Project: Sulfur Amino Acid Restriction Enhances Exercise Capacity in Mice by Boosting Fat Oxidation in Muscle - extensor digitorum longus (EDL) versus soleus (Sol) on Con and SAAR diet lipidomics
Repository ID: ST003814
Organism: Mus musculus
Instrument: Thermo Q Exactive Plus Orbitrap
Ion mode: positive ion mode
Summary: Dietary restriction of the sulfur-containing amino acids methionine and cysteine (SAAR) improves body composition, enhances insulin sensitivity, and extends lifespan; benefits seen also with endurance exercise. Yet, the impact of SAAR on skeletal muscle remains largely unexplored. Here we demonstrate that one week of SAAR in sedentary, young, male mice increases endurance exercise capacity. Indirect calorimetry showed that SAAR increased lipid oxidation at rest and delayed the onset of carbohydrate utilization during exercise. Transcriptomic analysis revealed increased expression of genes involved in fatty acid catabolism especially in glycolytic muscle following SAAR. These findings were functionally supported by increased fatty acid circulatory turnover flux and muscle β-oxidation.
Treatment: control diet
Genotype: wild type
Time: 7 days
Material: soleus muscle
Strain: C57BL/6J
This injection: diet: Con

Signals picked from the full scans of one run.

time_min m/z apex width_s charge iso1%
14.53 385.273 8.2e5 7 1 27
14.53 552.404 8.0e5 10 1 38
14.53 358.200 7.9e5 10 1 19
14.53 683.607 7.4e5 11 1 65
14.53 665.595 4.4e5 8 1 45
14.53 749.185 4.4e5 8 - -
14.53 835.727 4.0e5 6 - -
14.53 552.571 3.8e5 8 - -
14.53 458.362 3.6e5 8 - -
14.53 802.738 3.5e5 8 1 65
14.53 541.422 3.2e5 7 1 54
14.53 840.585 3.0e5 7 1 73
14.56 440.349 2.6e6 6 1 25
14.56 804.588 2.4e6 11 1 55
14.56 665.654 2.3e6 14 1 50
14.56 531.407 2.2e6 8 1 30
14.56 641.302 1.7e6 8 1 28
14.56 698.263 1.7e6 7 1 23
14.56 537.878 1.6e6 11 1 23
14.56 754.537 1.6e6 8 1 47
14.56 597.935 1.2e6 11 1 25
14.56 396.383 1.1e6 8 - -
14.56 413.265 7.7e5 7 1 20
14.56 404.315 7.3e5 7 - -
14.56 517.472 6.8e5 6 - -
14.56 788.722 6.5e5 11 1 55
14.56 667.612 6.3e5 10 1 60
14.56 478.315 6.3e5 10 1 29
14.56 702.649 6.0e5 10 1 48
14.56 505.472 5.6e5 6 1 39
14.56 663.452 5.5e5 10 - -
14.56 266.283 5.2e5 10 - -
14.56 364.260 4.9e5 10 - -
14.56 463.424 4.9e5 7 - -
14.56 707.605 4.4e5 7 1 49
14.56 729.650 4.2e5 11 1 48
14.56 747.879 3.9e5 10 1 56
14.56 465.465 3.9e5 8 - -
14.56 717.612 3.7e5 10 1 60
14.56 986.883 3.4e5 8 - -
14.56 866.567 3.3e5 7 1 68
14.56 468.476 3.3e5 8 1 40
14.56 491.456 3.2e5 7 - -
14.56 613.271 3.2e5 8 - -
14.56 258.278 3.1e5 7 - -
14.58 770.605 2.0e6 8 1 51
14.58 798.599 1.8e6 15 1 48
14.58 723.600 1.0e6 10 1 44
14.58 451.450 7.0e5 11 1 34
14.58 746.510 5.3e5 6 - -
14.58 772.727 5.1e5 8 1 69
14.58 580.492 4.7e5 8 - -
14.58 437.434 4.2e5 11 - -
14.58 376.211 4.1e5 12 - -
14.58 279.158 4.1e5 10 - -
14.58 535.883 4.0e5 8 - -
14.58 384.325 4.0e5 12 - -
14.58 425.376 3.8e5 10 1 41
14.58 427.392 3.5e5 7 - -
14.58 423.361 3.4e5 11 - -
14.58 669.333 3.4e5 8 - -
14.58 423.418 3.1e5 6 - -
14.58 786.743 3.0e5 8 - -
14.60 804.552 9.8e5 10 1 51
14.60 772.526 4.5e5 8 - -
14.60 756.587 4.2e5 6 - -
14.60 780.588 3.6e5 4 - -
14.62 538.518 1.1e6 8 1 35
14.62 520.508 7.4e5 7 1 31
14.62 872.556 6.7e5 17 - -
14.65 833.838 2.1e6 7 - -
14.65 892.653 5.7e5 19 1 68
14.65 845.586 5.2e5 12 2 165
14.67 834.875 4.7e5 14 1 65
14.67 832.296 3.4e5 11 - -
14.69 834.335 3.9e5 12 - -
14.72 835.367 2.4e6 14 1 51
14.72 787.305 4.9e5 18 1 50
14.72 951.712 4.1e5 12 - -
14.74 833.824 1.7e6 10 - -
14.74 785.889 3.8e5 18 1 66
14.74 907.690 3.2e5 11 - -
14.76 814.611 1.1e6 8 - -
14.76 785.901 5.3e5 15 - -
14.76 809.857 4.1e5 7 1 49
14.76 835.825 3.4e5 8 - -
14.79 647.457 4.7e5 8 1 42
14.79 822.095 4.0e5 14 - -
14.79 780.553 3.3e5 12 - -
14.81 832.583 2.4e6 8 1 49
14.81 809.651 8.8e5 17 - -
14.81 806.605 5.7e5 18 1 65
14.81 811.334 4.3e5 11 1 47
14.81 778.565 4.2e5 11 - -
14.83 445.367 8.6e5 11 1 32
14.83 863.622 4.2e5 7 - -
14.83 842.566 3.6e5 7 1 67
14.86 820.584 1.9e6 10 1 61
14.86 426.335 3.6e5 7 - -
14.86 606.508 3.4e5 12 - -
